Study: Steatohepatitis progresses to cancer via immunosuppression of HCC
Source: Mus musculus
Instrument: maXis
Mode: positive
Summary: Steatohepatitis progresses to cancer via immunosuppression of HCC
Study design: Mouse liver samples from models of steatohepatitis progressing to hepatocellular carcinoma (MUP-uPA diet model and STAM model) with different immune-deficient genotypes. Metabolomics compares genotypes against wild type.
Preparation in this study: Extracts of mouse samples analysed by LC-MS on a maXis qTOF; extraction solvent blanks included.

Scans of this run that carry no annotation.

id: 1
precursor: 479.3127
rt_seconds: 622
m/z | RA
:-: | :-:
131.0669 | 26
147.1156 | 49
155.0137 | 59
177.0924 | 40
180.1124 | 28
251.0510 | 26
279.1959 | 31
323.2725 | 33
414.9355 | 29
476.3329 | 39
477.2912 | 122
477.3272 | 56
477.3771 | 45
479.3125 | 1000
$$$$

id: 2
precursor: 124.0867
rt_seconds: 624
m/z | RA
:-: | :-:
123.0588 | 115
123.0960 | 115
124.0401 | 485
124.0865 | 1000
$$$$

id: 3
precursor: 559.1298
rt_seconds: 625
m/z | RA
:-: | :-:
173.1406 | 43
179.1051 | 47
223.1599 | 45
301.0579 | 58
373.1010 | 112
381.2715 | 47
539.3134 | 56
539.4270 | 53
556.3560 | 90
556.3998 | 177
557.3492 | 202
557.3875 | 217
557.4603 | 203
559.1314 | 1000
$$$$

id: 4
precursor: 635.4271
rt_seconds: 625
m/z | RA
:-: | :-:
253.2056 | 345
255.2107 | 303
271.2032 | 282
285.1898 | 278
299.1965 | 324
315.1961 | 475
317.2096 | 976
333.2015 | 289
337.0211 | 447
581.2476 | 416
632.4647 | 327
633.4190 | 901
633.5006 | 451
635.4280 | 1000
$$$$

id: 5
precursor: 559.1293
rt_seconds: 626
m/z | RA
:-: | :-:
81.0698 | 59
213.1685 | 56
223.0629 | 77
255.1070 | 66
329.2567 | 58
357.0699 | 59
372.0963 | 52
373.0982 | 52
415.3552 | 51
556.3873 | 154
556.4403 | 91
557.3822 | 289
557.4598 | 204
559.1285 | 1000
$$$$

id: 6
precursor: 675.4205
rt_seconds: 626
m/z | RA
:-: | :-:
315.1600 | 109
329.1741 | 88
341.2063 | 219
355.1872 | 113
357.2035 | 1000
358.2115 | 236
359.2063 | 109
373.1976 | 166
581.2578 | 134
672.4670 | 108
672.4928 | 97
673.4055 | 383
673.4863 | 362
675.4213 | 560
$$$$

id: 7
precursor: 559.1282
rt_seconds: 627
m/z | RA
:-: | :-:
105.0692 | 73
131.0887 | 189
185.1318 | 82
280.2380 | 79
301.0591 | 82
387.3141 | 69
539.3173 | 88
539.4372 | 75
556.3673 | 102
556.4071 | 285
557.3715 | 276
557.4150 | 172
557.4550 | 261
559.1293 | 1000
$$$$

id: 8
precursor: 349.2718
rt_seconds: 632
m/z | RA
:-: | :-:
85.0654 | 42
102.0299 | 36
104.8512 | 48
160.0431 | 48
175.1574 | 48
186.0811 | 35
207.1718 | 45
209.1946 | 38
238.0694 | 35
316.1137 | 36
333.2083 | 42
347.1884 | 38
347.2584 | 497
349.2713 | 1000
$$$$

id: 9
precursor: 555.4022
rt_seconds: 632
m/z | RA
:-: | :-:
131.0907 | 23
209.1575 | 21
219.1744 | 18
223.0699 | 23
280.2397 | 17
355.0815 | 29
359.2890 | 18
371.1017 | 54
377.3423 | 18
471.3422 | 24
553.2675 | 19
553.3745 | 224
553.8581 | 107
555.3997 | 1000
$$$$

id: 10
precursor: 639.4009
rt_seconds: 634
m/z | RA
:-: | :-:
173.1350 | 101
321.1845 | 771
322.1838 | 153
323.1970 | 106
335.2210 | 90
339.1948 | 895
340.1932 | 424
581.2488 | 98
636.4409 | 236
636.4916 | 128
637.3069 | 368
637.3767 | 243
637.4394 | 348
639.4009 | 1000
$$$$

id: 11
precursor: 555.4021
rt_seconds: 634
m/z | RA
:-: | :-:
265.2097 | 31
285.0040 | 31
291.2081 | 28
297.0767 | 25
299.0668 | 35
371.1033 | 46
511.3856 | 24
539.4401 | 32
552.3582 | 28
552.4075 | 27
553.3129 | 47
553.3746 | 227
553.8624 | 81
555.4004 | 1000
$$$$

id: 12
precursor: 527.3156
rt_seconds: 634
m/z | RA
:-: | :-:
147.1157 | 62
149.1303 | 70
186.9855 | 62
227.1073 | 134
239.1089 | 345
251.1135 | 62
253.1994 | 70
265.1263 | 76
301.2166 | 304
481.3158 | 205
524.3680 | 93
525.2931 | 176
525.3907 | 239
527.3179 | 1000
$$$$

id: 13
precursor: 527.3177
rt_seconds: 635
m/z | RA
:-: | :-:
123.1180 | 59
147.1168 | 54
184.0745 | 45
226.1002 | 57
227.1048 | 57
239.1062 | 164
267.1567 | 47
301.2184 | 161
481.3038 | 54
482.3152 | 56
524.3701 | 47
525.3035 | 182
525.3871 | 96
527.3121 | 1000
$$$$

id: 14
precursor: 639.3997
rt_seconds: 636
m/z | RA
:-: | :-:
189.1170 | 103
317.2117 | 88
321.1818 | 494
322.1871 | 122
335.2230 | 91
339.1915 | 725
340.1992 | 161
581.2387 | 106
600.5170 | 78
636.4335 | 245
636.4887 | 79
637.3818 | 239
637.4417 | 310
639.3995 | 1000
$$$$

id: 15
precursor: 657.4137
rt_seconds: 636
m/z | RA
:-: | :-:
323.2003 | 150
339.1913 | 456
340.1977 | 132
341.2102 | 352
342.2177 | 112
355.1848 | 181
357.2062 | 461
358.2096 | 115
654.3871 | 100
654.4308 | 119
654.4683 | 126
655.3970 | 541
655.4659 | 398
657.4097 | 1000
$$$$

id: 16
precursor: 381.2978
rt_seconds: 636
m/z | RA
:-: | :-:
109.1036 | 157
123.0240 | 119
143.0894 | 115
145.1017 | 176
167.1478 | 107
184.0813 | 153
229.1594 | 130
280.0938 | 142
336.1831 | 115
357.1951 | 111
379.1332 | 111
379.2304 | 165
379.2905 | 299
381.3016 | 1000
$$$$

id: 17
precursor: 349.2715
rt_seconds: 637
m/z | RA
:-: | :-:
109.1024 | 47
125.1009 | 45
160.0438 | 29
179.1427 | 47
180.0765 | 41
266.1624 | 41
274.0865 | 34
291.1319 | 22
330.1979 | 57
335.2209 | 38
346.2833 | 34
347.1735 | 34
347.2512 | 208
349.2701 | 1000
$$$$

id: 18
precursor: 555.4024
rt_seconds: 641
m/z | RA
:-: | :-:
85.0993 | 26
278.2158 | 20
279.2241 | 20
282.2763 | 37
300.2999 | 29
406.2587 | 20
443.3132 | 24
499.3316 | 42
522.4421 | 21
539.4473 | 24
553.2747 | 25
553.3788 | 355
553.8665 | 77
555.3994 | 1000
$$$$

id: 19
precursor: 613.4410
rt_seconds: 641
m/z | RA
:-: | :-:
132.0918 | 101
159.1158 | 72
165.1275 | 85
253.1951 | 62
297.1800 | 59
299.1956 | 93
301.2158 | 70
317.2130 | 113
575.4645 | 75
595.4359 | 88
596.4395 | 60
610.4072 | 114
611.4289 | 234
613.4418 | 1000
$$$$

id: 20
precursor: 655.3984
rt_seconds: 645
m/z | RA
:-: | :-:
299.2166 | 182
323.1917 | 161
339.1942 | 417
340.1949 | 150
341.2114 | 606
353.1699 | 150
355.1874 | 203
357.2031 | 1000
375.2076 | 157
652.4203 | 237
653.3782 | 392
653.4427 | 449
653.5073 | 247
655.3975 | 696
$$$$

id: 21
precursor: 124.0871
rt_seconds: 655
m/z | RA
:-: | :-:
123.0565 | 77
123.0911 | 118
123.9678 | 35
124.0405 | 139
124.0881 | 1000
$$$$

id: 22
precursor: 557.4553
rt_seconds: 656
m/z | RA
:-: | :-:
95.0851 | 99
121.0987 | 94
145.1035 | 105
147.0807 | 48
147.1148 | 53
149.1300 | 50
197.0797 | 141
199.1286 | 47
267.2032 | 60
300.2912 | 59
321.2807 | 52
554.3875 | 80
555.3991 | 1000
557.4522 | 574
$$$$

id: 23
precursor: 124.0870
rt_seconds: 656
m/z | RA
:-: | :-:
84.0443 | 54
124.0870 | 1000
$$$$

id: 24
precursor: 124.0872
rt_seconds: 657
m/z | RA
:-: | :-:
80.0474 | 23
124.0873 | 1000
$$$$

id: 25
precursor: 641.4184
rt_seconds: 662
m/z | RA
:-: | :-:
149.1325 | 206
301.2160 | 248
323.1980 | 334
324.2027 | 281
337.1805 | 170
338.1827 | 446
339.1903 | 604
340.1946 | 170
341.2089 | 914
638.3956 | 228
638.4469 | 334
639.3982 | 956
639.4378 | 641
641.4241 | 1000
$$$$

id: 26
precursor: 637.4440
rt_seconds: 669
m/z | RA
:-: | :-:
81.0704 | 79
301.2189 | 101
319.2227 | 76
337.1779 | 847
338.1751 | 135
339.1898 | 311
341.2112 | 165
634.3509 | 179
634.4153 | 179
634.4675 | 101
635.3700 | 303
635.4262 | 1000
635.5343 | 117
637.4465 | 836
$$$$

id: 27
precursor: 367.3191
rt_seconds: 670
m/z | RA
:-: | :-:
81.0730 | 149
85.0978 | 102
135.1164 | 94
186.0734 | 133
206.0923 | 82
219.2023 | 90
222.0117 | 94
247.1800 | 145
261.2475 | 118
323.1873 | 110
324.1303 | 86
365.1371 | 118
365.3091 | 133
367.3150 | 1000
$$$$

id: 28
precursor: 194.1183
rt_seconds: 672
m/z | RA
:-: | :-:
97.0765 | 81
135.1167 | 91
145.0912 | 81
176.0759 | 78
194.1143 | 1000
$$$$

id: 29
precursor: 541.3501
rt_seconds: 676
m/z | RA
:-: | :-:
144.0789 | 26
191.1581 | 26
205.0862 | 48
239.1079 | 30
262.1587 | 41
345.2126 | 26
485.2408 | 27
485.2839 | 45
527.4262 | 32
538.3256 | 24
538.3955 | 90
539.3318 | 92
539.3984 | 103
541.3489 | 1000
$$$$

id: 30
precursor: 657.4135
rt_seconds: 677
m/z | RA
:-: | :-:
321.1912 | 82
329.1737 | 106
337.1804 | 72
339.1885 | 157
340.1958 | 96
341.1992 | 152
355.1848 | 76
357.2047 | 1000
359.2049 | 76
375.2083 | 91
655.3976 | 341
655.4437 | 279
655.4913 | 258
657.4075 | 648
$$$$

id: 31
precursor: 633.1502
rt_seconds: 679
m/z | RA
:-: | :-:
223.0683 | 29
301.2167 | 33
337.1763 | 32
339.1895 | 33
371.1003 | 34
372.0985 | 29
373.1035 | 44
629.4132 | 36
629.4741 | 29
630.4175 | 44
630.4602 | 55
631.4036 | 84
631.4563 | 74
633.1493 | 1000
$$$$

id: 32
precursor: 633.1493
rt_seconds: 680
m/z | RA
:-: | :-:
223.0659 | 42
225.0651 | 27
317.2086 | 18
339.1917 | 20
355.0678 | 25
357.0629 | 23
371.1014 | 19
373.0955 | 44
629.4772 | 30
630.4745 | 41
631.3904 | 36
631.4316 | 54
631.4717 | 58
633.1489 | 1000
$$$$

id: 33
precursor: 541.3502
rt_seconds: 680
m/z | RA
:-: | :-:
144.0667 | 53
149.0980 | 24
221.0955 | 24
239.1064 | 24
265.2687 | 46
369.2792 | 28
527.3972 | 26
536.4943 | 26
538.3157 | 113
538.3920 | 116
539.3230 | 32
539.3744 | 64
539.4167 | 119
541.3496 | 1000
$$$$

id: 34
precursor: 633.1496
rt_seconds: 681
m/z | RA
:-: | :-:
137.1316 | 23
271.2044 | 22
317.2099 | 29
339.1964 | 23
357.0649 | 20
371.0969 | 26
372.0974 | 23
373.0999 | 28
447.1189 | 20
629.4733 | 23
630.4775 | 49
631.3678 | 31
631.4415 | 80
633.1486 | 1000
$$$$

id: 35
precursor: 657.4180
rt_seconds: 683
m/z | RA
:-: | :-:
317.2075 | 110
323.2028 | 159
329.1744 | 106
339.1968 | 195
341.2083 | 153
343.2162 | 113
355.1830 | 268
357.2040 | 875
358.2059 | 198
359.2065 | 138
654.4137 | 142
654.4673 | 178
655.4906 | 467
657.4108 | 1000
$$$$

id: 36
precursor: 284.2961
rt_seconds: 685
m/z | RA
:-: | :-:
83.0845 | 69
127.9866 | 133
132.1039 | 78
147.1111 | 72
157.0987 | 83
181.0845 | 64
208.9107 | 58
223.0967 | 53
226.9019 | 69
242.1394 | 69
248.0252 | 106
263.0950 | 103
282.2947 | 106
284.2974 | 1000
$$$$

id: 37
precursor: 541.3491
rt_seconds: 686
m/z | RA
:-: | :-:
148.0086 | 11
160.0196 | 12
175.0765 | 27
234.0882 | 240
235.0948 | 48
282.2794 | 12
301.2129 | 16
329.2369 | 13
416.7325 | 24
485.2796 | 31
499.3202 | 14
539.2787 | 17
539.3931 | 19
541.3505 | 1000
$$$$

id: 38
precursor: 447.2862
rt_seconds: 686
m/z | RA
:-: | :-:
109.0960 | 35
119.0821 | 36
123.1146 | 36
138.9057 | 35
167.0567 | 40
187.0374 | 575
188.0466 | 57
289.2182 | 53
317.0403 | 39
376.1811 | 40
429.3567 | 67
444.8228 | 55
445.3208 | 106
447.2877 | 1000
$$$$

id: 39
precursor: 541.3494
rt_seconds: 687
m/z | RA
:-: | :-:
144.0905 | 13
175.0721 | 34
219.1788 | 11
233.0824 | 15
234.0856 | 180
235.0938 | 38
239.1100 | 15
300.2904 | 16
329.2434 | 18
485.2856 | 18
538.3807 | 11
539.3286 | 15
539.3839 | 22
541.3501 | 1000
$$$$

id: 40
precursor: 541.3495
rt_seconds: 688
m/z | RA
:-: | :-:
175.0814 | 16
234.0855 | 198
235.0932 | 58
236.0995 | 12
252.0734 | 11
287.1288 | 11
329.2403 | 15
493.1889 | 10
509.3140 | 9
522.4302 | 9
538.3995 | 15
539.3397 | 16
539.3970 | 22
541.3481 | 1000
$$$$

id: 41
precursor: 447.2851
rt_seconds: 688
m/z | RA
:-: | :-:
173.0185 | 66
187.0360 | 521
205.0509 | 125
207.1354 | 97
245.1866 | 76
308.2243 | 68
315.7340 | 85
340.1972 | 78
348.6967 | 68
404.2420 | 94
429.3481 | 141
445.3160 | 116
445.3599 | 193
447.2852 | 1000
$$$$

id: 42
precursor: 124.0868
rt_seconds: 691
m/z | RA
:-: | :-:
107.0610 | 32
124.0862 | 1000
$$$$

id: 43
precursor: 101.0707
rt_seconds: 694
m/z | RA
:-: | :-:
97.5078 | 127
101.0717 | 1000
$$$$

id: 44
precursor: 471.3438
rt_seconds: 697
m/z | RA
:-: | :-:
117.0685 | 40
126.0209 | 43
153.0561 | 35
203.0941 | 33
210.1159 | 33
305.1292 | 114
329.1924 | 33
337.1584 | 37
340.2061 | 33
361.1930 | 206
417.2523 | 206
451.3573 | 40
469.3563 | 42
471.3461 | 1000
$$$$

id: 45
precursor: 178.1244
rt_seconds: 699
m/z | RA
:-: | :-:
119.0440 | 122
178.1227 | 1000
$$$$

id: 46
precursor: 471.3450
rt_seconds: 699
m/z | RA
:-: | :-:
104.0905 | 41
153.0596 | 43
163.1494 | 44
249.0661 | 100
279.2192 | 49
305.1430 | 85
333.1828 | 44
334.0817 | 53
359.2638 | 49
361.1918 | 340
417.2635 | 107
469.3326 | 80
469.3669 | 106
471.3454 | 1000
$$$$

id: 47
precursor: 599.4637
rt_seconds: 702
m/z | RA
:-: | :-:
133.1062 | 51
137.1337 | 51
255.2153 | 77
257.2274 | 323
258.2266 | 56
299.2007 | 60
301.2146 | 480
303.2348 | 71
578.4910 | 54
581.4565 | 68
583.4849 | 78
597.3600 | 56
597.4465 | 1000
599.4650 | 947
$$$$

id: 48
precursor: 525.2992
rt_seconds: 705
m/z | RA
:-: | :-:
177.0932 | 45
202.0933 | 97
225.1818 | 61
366.9114 | 44
437.8712 | 45
468.2342 | 61
469.2400 | 185
471.2383 | 60
486.3691 | 61
522.5965 | 490
523.3235 | 49
523.3840 | 49
523.6077 | 196
525.3017 | 1000
$$$$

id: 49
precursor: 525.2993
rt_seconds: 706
m/z | RA
:-: | :-:
201.0985 | 34
233.0583 | 44
273.0932 | 60
411.1562 | 36
468.2280 | 42
469.2296 | 42
485.3566 | 53
486.3641 | 37
522.6009 | 268
523.3709 | 47
523.4489 | 34
523.5656 | 33
523.6013 | 101
525.3004 | 1000
$$$$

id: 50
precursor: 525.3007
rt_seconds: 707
m/z | RA
:-: | :-:
184.0756 | 60
201.0929 | 60
271.2148 | 45
304.2226 | 50
463.3784 | 74
468.2411 | 47
469.2407 | 99
478.7758 | 53
485.3617 | 338
486.3702 | 91
522.5950 | 324
523.3823 | 145
523.6012 | 179
525.2973 | 1000
$$$$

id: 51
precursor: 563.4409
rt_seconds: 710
m/z | RA
:-: | :-:
81.0714 | 99
93.0674 | 41
101.0710 | 1000
121.0999 | 53
251.0943 | 68
307.2649 | 48
463.3713 | 57
543.4751 | 180
545.4836 | 107
560.3604 | 85
560.4084 | 110
560.4771 | 134
561.3676 | 76
561.4859 | 882
$$$$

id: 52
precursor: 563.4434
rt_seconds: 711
m/z | RA
:-: | :-:
101.0709 | 1000
102.1296 | 39
145.0989 | 40
177.1296 | 34
279.2336 | 34
463.3734 | 34
543.4817 | 70
544.4847 | 46
545.4892 | 55
560.3677 | 82
560.4815 | 90
561.3770 | 77
561.4187 | 66
561.4863 | 574
$$$$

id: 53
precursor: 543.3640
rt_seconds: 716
m/z | RA
:-: | :-:
104.0688 | 27
214.8551 | 26
234.0890 | 82
261.2215 | 30
263.2371 | 43
315.2256 | 34
412.1946 | 27
417.3288 | 45
497.0872 | 29
525.4713 | 32
540.4046 | 242
541.3931 | 144
541.4517 | 91
543.3657 | 1000
$$$$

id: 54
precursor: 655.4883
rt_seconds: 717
m/z | RA
:-: | :-:
123.1206 | 34
149.1324 | 35
164.1053 | 33
218.1604 | 31
282.1475 | 31
341.2049 | 43
357.1983 | 48
524.4542 | 41
545.5052 | 36
560.4570 | 33
644.8010 | 42
652.5010 | 44
653.4764 | 242
655.4875 | 1000
$$$$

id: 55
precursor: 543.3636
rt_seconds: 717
m/z | RA
:-: | :-:
81.0686 | 40
172.1873 | 45
185.1364 | 46
234.0860 | 56
305.2464 | 72
417.3255 | 77
518.4902 | 43
523.4320 | 46
540.3998 | 51
540.5438 | 46
541.3015 | 64
541.3790 | 194
541.4570 | 53
543.3666 | 1000
$$$$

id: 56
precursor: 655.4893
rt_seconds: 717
m/z | RA
:-: | :-:
165.1409 | 25
174.1306 | 28
290.2324 | 31
345.7417 | 23
356.1874 | 41
357.1991 | 43
365.2526 | 28
378.3292 | 23
542.4603 | 26
652.4689 | 32
652.5129 | 49
653.4000 | 25
653.4764 | 165
655.4897 | 1000
$$$$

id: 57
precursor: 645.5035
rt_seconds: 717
m/z | RA
:-: | :-:
145.0657 | 54
177.1265 | 51
279.2349 | 49
289.2451 | 49
325.2133 | 47
341.2064 | 98
342.2115 | 60
343.2154 | 84
627.5042 | 57
641.4733 | 59
642.4274 | 50
642.4844 | 249
643.4854 | 842
645.4982 | 1000
$$$$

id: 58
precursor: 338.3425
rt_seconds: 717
m/z | RA
:-: | :-:
85.1017 | 235
109.1047 | 105
111.1182 | 105
153.1288 | 130
167.1375 | 139
214.8736 | 92
237.0320 | 113
237.1612 | 84
275.1029 | 156
284.3248 | 168
301.1888 | 118
303.3015 | 84
322.3202 | 134
338.3443 | 1000
$$$$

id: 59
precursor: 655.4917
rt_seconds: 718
m/z | RA
:-: | :-:
101.0699 | 28
108.0861 | 53
132.1020 | 22
140.0529 | 23
268.8573 | 29
416.3577 | 24
544.4933 | 27
555.4015 | 24
635.5117 | 24
652.4002 | 21
652.5045 | 32
653.4037 | 22
653.4771 | 112
655.4902 | 1000
$$$$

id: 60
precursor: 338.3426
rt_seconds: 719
m/z | RA
:-: | :-:
85.1009 | 235
97.0627 | 111
97.1018 | 111
99.1142 | 124
101.0737 | 115
114.0956 | 98
132.0828 | 124
137.1367 | 98
151.0974 | 94
198.1841 | 103
224.1130 | 107
267.2765 | 111
321.3218 | 222
338.3448 | 1000
$$$$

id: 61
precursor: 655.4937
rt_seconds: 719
m/z | RA
:-: | :-:
81.0692 | 27
133.1039 | 22
193.1613 | 18
357.2032 | 54
377.2542 | 19
440.2193 | 21
560.4581 | 19
618.5170 | 21
635.5267 | 20
641.4902 | 20
652.4827 | 45
652.5338 | 24
653.4725 | 142
655.4896 | 1000
$$$$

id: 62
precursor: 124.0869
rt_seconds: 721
m/z | RA
:-: | :-:
107.0620 | 18
124.0864 | 1000
$$$$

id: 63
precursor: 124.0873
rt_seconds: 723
m/z | RA
:-: | :-:
78.0326 | 26
124.0871 | 1000
$$$$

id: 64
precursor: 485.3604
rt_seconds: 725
m/z | RA
:-: | :-:
437.3337 | 17
468.3246 | 12
471.3477 | 10
483.3434 | 329
483.4631 | 10
485.3600 | 1000
$$$$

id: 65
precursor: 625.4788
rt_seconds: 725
m/z | RA
:-: | :-:
147.1130 | 34
257.2273 | 52
318.2134 | 89
320.2140 | 39
321.2238 | 34
346.2477 | 52
347.2579 | 50
355.0645 | 40
357.2163 | 44
607.4616 | 74
622.0399 | 46
622.4473 | 163
623.4614 | 323
625.4766 | 1000
$$$$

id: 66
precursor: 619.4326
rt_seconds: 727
m/z | RA
:-: | :-:
149.0954 | 157
174.1352 | 83
253.1971 | 88
257.2285 | 111
271.2043 | 113
299.2005 | 102
301.2179 | 91
317.2092 | 1000
318.2127 | 218
616.3984 | 591
616.5038 | 281
617.4120 | 864
617.4871 | 260
619.4278 | 573
$$$$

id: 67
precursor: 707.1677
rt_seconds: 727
m/z | RA
:-: | :-:
223.0630 | 26
224.0585 | 36
225.0434 | 29
299.0663 | 37
357.0713 | 21
371.0996 | 30
373.0976 | 26
447.1209 | 22
703.4845 | 52
703.5498 | 36
704.5156 | 36
704.5361 | 34
705.4789 | 53
707.1681 | 1000
$$$$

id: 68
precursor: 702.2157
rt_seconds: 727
m/z | RA
:-: | :-:
223.0664 | 793
225.0435 | 639
285.0119 | 702
299.0653 | 765
355.0705 | 932
356.0780 | 586
359.0285 | 375
371.0981 | 1000
372.0968 | 510
429.0863 | 534
445.1196 | 361
699.4651 | 399
699.5128 | 851
700.5175 | 558
$$$$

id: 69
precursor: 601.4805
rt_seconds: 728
m/z | RA
:-: | :-:
173.1325 | 54
175.1507 | 57
201.1686 | 47
255.2111 | 60
257.2353 | 61
301.2176 | 169
307.2662 | 54
557.4333 | 56
584.4728 | 53
585.4856 | 101
587.5004 | 54
598.4566 | 110
599.4626 | 1000
601.4783 | 768
$$$$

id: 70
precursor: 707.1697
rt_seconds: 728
m/z | RA
:-: | :-:
101.0737 | 49
225.0387 | 38
372.1078 | 40
373.1007 | 56
430.1005 | 35
447.1187 | 57
703.5098 | 145
703.5440 | 144
704.4519 | 43
704.5237 | 54
704.5643 | 43
705.4294 | 31
705.5273 | 127
707.1700 | 1000
$$$$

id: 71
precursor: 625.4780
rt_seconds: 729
m/z | RA
:-: | :-:
124.1224 | 29
135.1179 | 26
311.2037 | 23
313.2333 | 23
337.1763 | 23
346.2565 | 28
357.2006 | 23
515.3081 | 25
622.0502 | 34
622.4509 | 91
622.5028 | 28
622.6201 | 29
623.4660 | 636
625.4783 | 1000
$$$$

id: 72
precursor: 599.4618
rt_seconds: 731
m/z | RA
:-: | :-:
133.1026 | 71
149.1341 | 99
167.0512 | 64
173.1294 | 67
247.1310 | 93
257.2304 | 137
280.2326 | 76
303.2314 | 88
315.1948 | 92
317.2107 | 72
581.4487 | 75
584.4757 | 90
597.4478 | 593
599.4650 | 1000
$$$$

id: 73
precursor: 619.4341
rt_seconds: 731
m/z | RA
:-: | :-:
149.0976 | 279
173.1298 | 239
199.1467 | 203
299.1992 | 383
317.2169 | 952
318.2176 | 211
335.2192 | 191
337.1730 | 195
616.4057 | 590
616.4987 | 354
617.4171 | 1000
617.4668 | 801
617.5083 | 622
619.4326 | 753
$$$$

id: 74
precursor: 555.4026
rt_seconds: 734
m/z | RA
:-: | :-:
93.0673 | 73
95.0875 | 73
133.1047 | 94
149.1320 | 130
191.1381 | 80
201.0886 | 1000
202.0928 | 140
225.0503 | 91
249.1551 | 88
345.1999 | 100
441.3078 | 79
498.3211 | 137
553.4270 | 147
555.3951 | 167
$$$$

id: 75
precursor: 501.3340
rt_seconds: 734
m/z | RA
:-: | :-:
133.0916 | 30
151.1599 | 41
219.1760 | 46
237.1420 | 34
245.1102 | 42
289.0959 | 36
324.3303 | 35
349.8095 | 41
498.3390 | 72
498.3800 | 40
499.3330 | 54
499.3780 | 122
499.4192 | 38
501.3387 | 1000
$$$$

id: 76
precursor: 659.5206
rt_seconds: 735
m/z | RA
:-: | :-:
101.0715 | 108
235.1264 | 48
253.2074 | 32
303.2318 | 39
319.2660 | 36
347.2883 | 62
358.2159 | 40
517.3862 | 46
551.3276 | 34
655.4926 | 84
656.4946 | 237
657.4156 | 68
657.5062 | 922
659.5239 | 1000
$$$$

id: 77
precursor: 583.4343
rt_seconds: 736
m/z | RA
:-: | :-:
101.0694 | 56
133.1024 | 54
149.1242 | 39
172.1228 | 42
195.1453 | 61
311.2545 | 46
473.4331 | 46
527.4783 | 60
545.4948 | 49
564.4935 | 56
565.4540 | 54
580.4443 | 95
581.4530 | 470
583.4313 | 1000
$$$$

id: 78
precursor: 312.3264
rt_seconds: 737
m/z | RA
:-: | :-:
145.0498 | 70
147.0900 | 106
148.9682 | 83
165.0716 | 106
173.0811 | 103
177.1655 | 63
192.1250 | 99
247.2573 | 79
248.2342 | 73
257.1719 | 93
265.2529 | 60
287.9810 | 63
295.3167 | 169
312.3234 | 1000
$$$$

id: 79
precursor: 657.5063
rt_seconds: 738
m/z | RA
:-: | :-:
174.1349 | 25
317.2152 | 30
352.7281 | 25
357.2039 | 54
445.3719 | 27
447.3689 | 33
472.3576 | 25
559.4328 | 38
566.4797 | 24
584.4716 | 29
598.4471 | 29
654.4835 | 46
655.4894 | 563
657.5058 | 1000
$$$$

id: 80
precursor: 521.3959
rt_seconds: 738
m/z | RA
:-: | :-:
123.1176 | 80
135.1159 | 105
242.1659 | 325
260.1733 | 88
301.2146 | 1000
302.2206 | 445
303.2334 | 193
314.1661 | 137
371.2886 | 80
465.3377 | 125
503.4692 | 100
518.4282 | 167
519.4023 | 295
519.4726 | 125
$$$$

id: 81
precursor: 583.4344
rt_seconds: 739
m/z | RA
:-: | :-:
101.0722 | 56
125.0980 | 54
201.0862 | 51
275.1663 | 53
301.2175 | 63
321.2927 | 62
423.3621 | 83
545.5075 | 61
565.4741 | 70
567.4756 | 48
580.4549 | 52
581.4199 | 272
581.4556 | 285
583.4319 | 1000
$$$$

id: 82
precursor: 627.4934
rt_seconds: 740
m/z | RA
:-: | :-:
301.2135 | 35
317.2090 | 35
319.2244 | 47
327.2351 | 81
330.2491 | 37
342.2305 | 38
346.2444 | 47
346.2817 | 37
607.4661 | 59
608.4750 | 39
609.4824 | 70
624.4677 | 258
625.4785 | 958
627.4973 | 1000
$$$$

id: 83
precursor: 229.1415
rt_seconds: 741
m/z | RA
:-: | :-:
201.0952 | 74
227.0993 | 70
229.1421 | 1000
$$$$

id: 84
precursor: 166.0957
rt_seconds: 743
m/z | RA
:-: | :-:
85.0410 | 640
120.0832 | 900
121.9791 | 340
124.0834 | 520
125.0842 | 1000
148.0883 | 360
163.0968 | 700
$$$$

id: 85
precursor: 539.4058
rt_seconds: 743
m/z | RA
:-: | :-:
173.0937 | 176
225.1901 | 42
243.1364 | 38
258.1557 | 135
263.2382 | 44
282.2837 | 64
323.2115 | 41
536.4063 | 45
536.6118 | 47
537.3904 | 569
537.4975 | 54
537.5497 | 43
537.6042 | 46
539.4042 | 1000
$$$$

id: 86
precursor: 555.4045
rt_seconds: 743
m/z | RA
:-: | :-:
201.0884 | 1000
202.0949 | 110
203.1819 | 78
207.1027 | 368
208.1001 | 77
225.0440 | 85
279.2338 | 112
319.2227 | 117
333.2680 | 109
498.3211 | 82
511.2829 | 171
552.3940 | 128
553.4250 | 386
555.4034 | 153
$$$$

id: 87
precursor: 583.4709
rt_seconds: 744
m/z | RA
:-: | :-:
107.0875 | 45
135.1151 | 37
187.1434 | 46
235.1332 | 112
301.2163 | 118
303.2353 | 37
377.3200 | 43
491.4532 | 43
562.4932 | 40
569.5054 | 41
580.4447 | 72
580.5065 | 38
581.4475 | 311
583.4644 | 1000
$$$$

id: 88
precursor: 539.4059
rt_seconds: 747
m/z | RA
:-: | :-:
173.0912 | 77
191.1083 | 77
219.1766 | 71
258.1574 | 321
259.1636 | 114
282.2766 | 86
453.3741 | 71
497.2888 | 79
499.2842 | 72
537.3918 | 188
537.4357 | 136
537.5502 | 76
537.6194 | 87
539.4114 | 1000
$$$$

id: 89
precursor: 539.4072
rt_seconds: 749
m/z | RA
:-: | :-:
123.1222 | 69
161.1296 | 64
173.0938 | 278
196.0809 | 47
258.1584 | 271
282.2790 | 62
284.3009 | 61
305.2478 | 45
482.5417 | 49
519.4531 | 62
523.4633 | 48
537.3893 | 240
537.4501 | 47
539.4041 | 1000
$$$$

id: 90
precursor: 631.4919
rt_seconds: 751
m/z | RA
:-: | :-:
101.0719 | 53
133.1011 | 31
279.2397 | 35
319.2643 | 32
525.4620 | 118
543.4645 | 55
610.4874 | 89
611.4932 | 50
615.5097 | 49
617.5092 | 48
627.5039 | 102
628.4992 | 1000
629.5011 | 378
631.4879 | 811
$$$$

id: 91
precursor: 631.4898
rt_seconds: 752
m/z | RA
:-: | :-:
307.2684 | 47
331.2586 | 37
349.2650 | 34
525.4730 | 147
526.4321 | 36
526.4665 | 59
543.4747 | 106
544.4888 | 32
610.4855 | 65
610.5264 | 36
627.4904 | 103
628.4981 | 1000
629.4981 | 337
631.4904 | 829
$$$$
